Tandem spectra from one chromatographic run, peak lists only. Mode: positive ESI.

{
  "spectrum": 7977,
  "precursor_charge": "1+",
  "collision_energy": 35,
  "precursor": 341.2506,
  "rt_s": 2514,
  "mz": [247.2759, 323.2256, 324.2487],
  "height": [4, 100, 20]
}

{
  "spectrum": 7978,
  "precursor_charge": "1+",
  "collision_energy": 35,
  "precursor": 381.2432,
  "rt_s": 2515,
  "mz": [311.9651, 312.9444, 313.9229, 363.2337, 364.2741],
  "height": [100, 12, 7, 62, 14]
}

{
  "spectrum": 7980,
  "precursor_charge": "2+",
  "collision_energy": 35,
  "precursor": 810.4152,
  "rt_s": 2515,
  "mz": [665.7974, 666.5683, 680.0112, 681.2299, 722.5871, 727.9152, 736.5609, 737.6199, 788.1022, 789.0844, 793.6880, 801.4603, 802.0656, 1065.4193, 1164.4847, 1165.5632, 1166.4912, 1221.4794, 1222.5886],
  "height": [8, 6, 54, 9, 11, 5, 100, 17, 16, 4, 6, 5, 11, 7, 23, 10, 4, 8, 6]
}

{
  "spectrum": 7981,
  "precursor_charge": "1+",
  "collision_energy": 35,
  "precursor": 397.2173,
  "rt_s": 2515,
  "mz": [133.0562, 150.9547, 227.2685, 240.9786, 284.9337, 313.1024, 327.2189, 337.1464, 338.9996, 351.2468, 361.1693, 369.1349, 378.4338, 379.2907, 387.3680],
  "height": [4, 7, 5, 4, 4, 4, 5, 5, 6, 5, 7, 5, 38, 100, 8]
}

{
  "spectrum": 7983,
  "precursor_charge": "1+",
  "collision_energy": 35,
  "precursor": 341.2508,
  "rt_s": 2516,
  "mz": [247.1750, 323.2252, 324.2445],
  "height": [5, 100, 18]
}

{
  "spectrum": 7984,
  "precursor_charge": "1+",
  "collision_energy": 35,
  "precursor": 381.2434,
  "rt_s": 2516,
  "mz": [311.3477, 311.9799, 312.9818, 313.9897, 363.2730, 364.2607],
  "height": [5, 100, 12, 10, 67, 15]
}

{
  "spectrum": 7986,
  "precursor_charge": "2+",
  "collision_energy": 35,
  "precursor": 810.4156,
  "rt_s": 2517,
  "mz": [666.1169, 680.0806, 681.0434, 722.9399, 727.6713, 736.4609, 737.1135, 738.0397, 788.0608, 789.0209, 793.1629, 793.9547, 801.8633, 994.4355, 1065.4590, 1066.4426, 1164.4197, 1165.4170, 1166.5198, 1221.5154, 1222.5038],
  "height": [18, 65, 13, 21, 4, 100, 62, 7, 19, 5, 8, 5, 24, 6, 10, 5, 26, 17, 5, 8, 6]
}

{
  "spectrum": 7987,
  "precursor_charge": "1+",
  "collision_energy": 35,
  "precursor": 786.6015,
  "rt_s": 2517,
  "mz": [265.9436, 386.0760, 491.1974, 502.4042, 504.4713, 506.3728, 520.4251, 524.3115, 537.8981, 549.5270, 550.4781, 556.0900, 577.3104, 603.7169, 624.2952, 642.9511, 674.6121, 681.2845, 749.8589, 752.3818, 767.5334, 768.5677, 769.1949, 775.4178, 778.1524],
  "height": [7, 7, 4, 100, 12, 63, 15, 100, 4, 5, 6, 8, 12, 10, 18, 8, 13, 6, 6, 11, 43, 9, 10, 6, 10]
}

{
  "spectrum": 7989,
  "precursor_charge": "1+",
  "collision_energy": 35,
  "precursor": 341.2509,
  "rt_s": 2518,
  "mz": [323.2617],
  "height": [100]
}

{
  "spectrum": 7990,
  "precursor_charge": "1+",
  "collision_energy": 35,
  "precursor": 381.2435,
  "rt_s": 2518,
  "mz": [311.9666, 313.0141, 313.9390, 363.2239, 364.2144],
  "height": [100, 14, 9, 67, 17]
}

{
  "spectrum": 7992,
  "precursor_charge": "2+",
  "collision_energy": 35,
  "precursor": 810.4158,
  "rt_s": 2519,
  "mz": [666.0049, 679.9988, 681.0377, 722.6577, 736.6073, 737.6012, 788.0828, 793.5649, 801.8294, 994.4694, 1065.4189, 1164.4019, 1165.4811, 1221.5515, 1222.6301],
  "height": [11, 50, 9, 10, 100, 19, 17, 7, 11, 5, 7, 18, 13, 6, 5]
}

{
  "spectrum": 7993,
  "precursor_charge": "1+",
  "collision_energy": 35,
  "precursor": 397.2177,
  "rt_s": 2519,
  "mz": [151.0468, 269.0771, 341.2156, 379.1112, 387.2706, 388.1313],
  "height": [7, 4, 4, 100, 4, 4]
}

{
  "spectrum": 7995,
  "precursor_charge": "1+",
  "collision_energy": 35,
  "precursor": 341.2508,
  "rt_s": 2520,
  "mz": [135.1012, 247.1755, 323.2804, 324.3331],
  "height": [4, 4, 100, 20]
}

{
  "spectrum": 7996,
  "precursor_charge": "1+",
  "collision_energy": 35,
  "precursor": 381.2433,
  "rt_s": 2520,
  "mz": [312.0018, 312.9695, 314.0193, 363.2820, 364.2883],
  "height": [100, 10, 9, 70, 14]
}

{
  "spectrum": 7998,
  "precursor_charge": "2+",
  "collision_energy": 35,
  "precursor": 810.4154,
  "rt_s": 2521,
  "mz": [308.1301, 666.0416, 666.9827, 680.0757, 681.0861, 722.6291, 723.6667, 727.7251, 728.5716, 736.3783, 737.0274, 737.9717, 788.0573, 788.9398, 793.5388, 801.8244, 802.5591, 994.4243, 1065.4136, 1066.4373, 1164.4635, 1165.4758, 1166.5626, 1221.5148, 1222.5308],
  "height": [5, 16, 4, 82, 18, 22, 5, 5, 6, 100, 82, 9, 26, 5, 7, 20, 4, 6, 13, 6, 32, 19, 7, 14, 8]
}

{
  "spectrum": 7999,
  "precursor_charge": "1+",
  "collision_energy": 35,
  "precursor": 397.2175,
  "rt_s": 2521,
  "mz": [150.9398, 213.2380, 227.1658, 327.0931, 341.2200, 361.3749, 379.3161, 387.4071],
  "height": [7, 4, 5, 6, 7, 5, 100, 4]
}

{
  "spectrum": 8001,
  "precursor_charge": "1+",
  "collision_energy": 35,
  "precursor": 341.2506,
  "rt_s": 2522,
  "mz": [135.1095, 247.2204, 323.2070, 324.2891],
  "height": [4, 5, 100, 21]
}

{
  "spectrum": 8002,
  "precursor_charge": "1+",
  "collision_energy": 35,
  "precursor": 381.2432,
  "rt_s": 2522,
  "mz": [311.9252, 312.9830, 313.9974, 363.2358, 364.3280],
  "height": [100, 15, 10, 74, 15]
}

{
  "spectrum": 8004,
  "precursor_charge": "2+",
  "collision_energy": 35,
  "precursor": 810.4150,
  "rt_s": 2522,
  "mz": [308.1104, 666.0540, 666.8979, 680.0599, 681.1237, 722.8268, 728.0095, 736.3889, 737.0377, 738.0774, 788.0712, 789.0652, 793.3387, 801.8696, 994.4145, 1065.3719, 1066.4131, 1164.4937, 1165.5149, 1166.6123, 1221.4510, 1222.5103],
  "height": [5, 20, 5, 78, 17, 26, 6, 100, 83, 5, 26, 6, 11, 27, 7, 15, 9, 37, 20, 6, 11, 9]
}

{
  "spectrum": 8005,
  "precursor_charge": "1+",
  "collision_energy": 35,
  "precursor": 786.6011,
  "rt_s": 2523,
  "mz": [410.0277, 433.4676, 487.2784, 502.3969, 506.4059, 520.3820, 524.2631, 533.5378, 551.4986, 563.1550, 565.0266, 572.9090, 603.1978, 612.9055, 628.6606, 645.4655, 651.4573, 657.9362, 688.7065, 715.5256, 726.9829, 743.2270, 744.8676, 750.1824, 754.6738, 767.5278, 768.5143, 769.2574, 769.9679],
  "height": [5, 8, 7, 60, 66, 41, 100, 4, 11, 6, 14, 4, 16, 14, 7, 15, 4, 9, 11, 8, 12, 9, 10, 6, 8, 7, 15, 7, 17]
}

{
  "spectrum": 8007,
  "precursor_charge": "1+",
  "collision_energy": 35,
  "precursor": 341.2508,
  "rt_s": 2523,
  "mz": [161.1639, 247.2247, 323.2383, 324.3171],
  "height": [4, 5, 100, 19]
}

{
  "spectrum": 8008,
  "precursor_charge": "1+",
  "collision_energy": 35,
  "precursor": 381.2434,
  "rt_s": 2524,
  "mz": [311.9689, 312.9455, 314.0115, 363.2362, 364.2690],
  "height": [100, 15, 8, 66, 16]
}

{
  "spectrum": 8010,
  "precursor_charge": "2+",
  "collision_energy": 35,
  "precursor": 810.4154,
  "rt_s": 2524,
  "mz": [666.1087, 680.0280, 681.0388, 722.5572, 736.5840, 737.5037, 788.0609, 793.6379, 801.8290, 994.4090, 1065.4639, 1164.4780, 1165.4735, 1166.4719, 1221.4949, 1222.5671],
  "height": [10, 48, 9, 12, 100, 20, 15, 8, 12, 4, 8, 17, 11, 4, 8, 6]
}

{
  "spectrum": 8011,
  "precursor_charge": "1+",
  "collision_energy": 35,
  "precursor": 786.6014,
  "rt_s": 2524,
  "mz": [427.2238, 439.3619, 447.0507, 502.4291, 506.3566, 520.5709, 524.4941, 603.0547, 687.6926, 712.6046, 730.6957, 767.3588, 768.5382, 777.9059],
  "height": [6, 11, 5, 100, 39, 11, 87, 10, 32, 8, 8, 11, 16, 10]
}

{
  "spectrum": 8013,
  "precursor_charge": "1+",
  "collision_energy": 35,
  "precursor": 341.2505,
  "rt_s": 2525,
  "mz": [121.0767, 247.2355, 323.2852, 324.2910],
  "height": [4, 6, 100, 16]
}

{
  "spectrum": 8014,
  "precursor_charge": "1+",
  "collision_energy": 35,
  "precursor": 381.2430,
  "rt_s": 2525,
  "mz": [311.9621, 312.9971, 314.0064, 363.2613, 364.2550],
  "height": [100, 14, 8, 54, 13]
}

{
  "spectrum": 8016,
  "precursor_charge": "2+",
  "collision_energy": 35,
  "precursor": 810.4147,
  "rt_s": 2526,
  "mz": [665.8663, 666.5439, 680.0535, 681.1100, 722.6132, 723.5698, 736.5647, 737.5406, 788.0569, 789.0427, 794.0191, 801.8290, 994.4047, 1065.4070, 1066.4231, 1164.4154, 1165.4929, 1166.5283, 1221.4663, 1222.5469],
  "height": [9, 6, 53, 12, 14, 4, 100, 21, 16, 7, 6, 12, 5, 7, 5, 20, 12, 5, 8, 5]
}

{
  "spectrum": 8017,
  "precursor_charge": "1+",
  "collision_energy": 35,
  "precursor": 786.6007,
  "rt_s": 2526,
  "mz": [388.4750, 443.5219, 445.4012, 502.4391, 506.4553, 520.3882, 524.3425, 603.4764, 608.4193, 623.7610, 626.2415, 644.2431, 748.1377, 749.6860, 753.3773, 759.4172, 768.4700, 769.1745, 770.3238],
  "height": [4, 5, 8, 100, 26, 4, 38, 20, 5, 4, 7, 4, 5, 5, 8, 4, 34, 9, 4]
}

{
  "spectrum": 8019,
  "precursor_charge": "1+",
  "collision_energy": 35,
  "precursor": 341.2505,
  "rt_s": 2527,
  "mz": [135.0732, 247.2756, 323.2198, 324.2992],
  "height": [5, 5, 100, 18]
}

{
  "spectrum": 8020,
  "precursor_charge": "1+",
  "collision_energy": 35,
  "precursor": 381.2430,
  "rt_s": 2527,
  "mz": [311.9699, 313.0038, 314.0532, 363.2383, 364.2607],
  "height": [100, 14, 8, 60, 12]
}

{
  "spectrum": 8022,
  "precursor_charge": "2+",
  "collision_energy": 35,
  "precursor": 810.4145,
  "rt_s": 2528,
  "mz": [666.0650, 680.1071, 681.0760, 722.6108, 736.6171, 737.6349, 788.0822, 793.6436, 801.7507, 994.4604, 1065.4204, 1066.4148, 1164.4723, 1165.4399, 1221.5367, 1222.5836],
  "height": [12, 42, 11, 11, 100, 17, 15, 5, 12, 4, 7, 5, 20, 11, 7, 6]
}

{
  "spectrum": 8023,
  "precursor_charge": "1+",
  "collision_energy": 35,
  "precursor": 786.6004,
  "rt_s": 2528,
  "mz": [227.1685, 249.1740, 267.0408, 337.3528, 450.0496, 502.3473, 506.4463, 508.2583, 524.4335, 612.0541, 636.9785, 646.2486, 650.5654, 674.3601, 754.2821, 767.5133, 768.3134, 769.5817],
  "height": [8, 6, 5, 13, 6, 100, 49, 15, 64, 13, 26, 7, 9, 17, 7, 29, 9, 26]
}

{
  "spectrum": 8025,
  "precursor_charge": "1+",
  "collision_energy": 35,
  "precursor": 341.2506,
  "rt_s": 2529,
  "mz": [121.0909, 135.1597, 247.1913, 323.2730, 324.2776],
  "height": [5, 6, 7, 100, 18]
}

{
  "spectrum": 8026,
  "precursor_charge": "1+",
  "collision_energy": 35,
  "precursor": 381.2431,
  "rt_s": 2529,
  "mz": [311.9077, 312.9840, 313.9546, 363.2152, 364.2299],
  "height": [100, 13, 8, 57, 15]
}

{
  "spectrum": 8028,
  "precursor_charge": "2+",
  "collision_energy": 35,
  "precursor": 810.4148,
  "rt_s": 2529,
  "mz": [666.0345, 667.1052, 679.8083, 680.5016, 681.4584, 722.3284, 723.0406, 727.6949, 736.3434, 737.1012, 787.8089, 788.4124, 789.0832, 793.1242, 793.9994, 801.7235, 994.4165, 995.4440, 1065.4716, 1066.4064, 1164.4639, 1165.4896, 1166.4348, 1221.4828, 1222.5532],
  "height": [21, 7, 49, 49, 5, 10, 15, 7, 100, 98, 14, 14, 7, 11, 5, 18, 7, 5, 15, 7, 32, 19, 7, 12, 10]
}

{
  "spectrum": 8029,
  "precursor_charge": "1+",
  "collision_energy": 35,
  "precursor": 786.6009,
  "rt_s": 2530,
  "mz": [316.3535, 317.3647, 433.2938, 443.2201, 463.3392, 480.1758, 485.8574, 502.3187, 506.5748, 508.3598, 517.4401, 520.1324, 524.4018, 529.1807, 536.2125, 574.5920, 576.6113, 595.2691, 598.1916, 603.5508, 612.9607, 625.2204, 644.2733, 653.6984, 687.5394, 727.7455, 730.2480, 767.8871, 769.3979, 779.3934],
  "height": [8, 7, 6, 6, 5, 5, 5, 99, 49, 13, 9, 12, 100, 15, 11, 5, 8, 5, 7, 33, 18, 8, 6, 13, 17, 5, 8, 23, 15, 5]
}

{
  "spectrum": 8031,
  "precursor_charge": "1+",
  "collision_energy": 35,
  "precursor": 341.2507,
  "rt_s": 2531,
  "mz": [121.1122, 135.1279, 247.2614, 323.2291, 324.2952],
  "height": [6, 5, 6, 100, 17]
}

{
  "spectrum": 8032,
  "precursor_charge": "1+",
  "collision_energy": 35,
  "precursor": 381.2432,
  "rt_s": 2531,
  "mz": [311.9573, 312.9928, 314.0296, 363.1983, 364.2446],
  "height": [100, 13, 8, 52, 12]
}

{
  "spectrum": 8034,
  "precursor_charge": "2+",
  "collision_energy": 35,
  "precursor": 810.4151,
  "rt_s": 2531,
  "mz": [666.1072, 679.7767, 680.4924, 722.6889, 736.5760, 737.4815, 787.9406, 788.6832, 793.1114, 801.7319, 994.3672, 1065.3818, 1066.4043, 1164.4969, 1165.5813, 1166.4835, 1221.5212, 1222.5012],
  "height": [14, 27, 29, 16, 100, 20, 13, 7, 7, 16, 5, 8, 4, 22, 10, 5, 7, 4]
}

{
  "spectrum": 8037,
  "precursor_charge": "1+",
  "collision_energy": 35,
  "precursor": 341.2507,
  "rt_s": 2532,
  "mz": [135.1001, 217.2018, 247.2171, 323.1874, 324.3423],
  "height": [7, 4, 8, 100, 13]
}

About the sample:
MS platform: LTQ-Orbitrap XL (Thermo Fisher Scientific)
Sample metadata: blank or medium control
Study: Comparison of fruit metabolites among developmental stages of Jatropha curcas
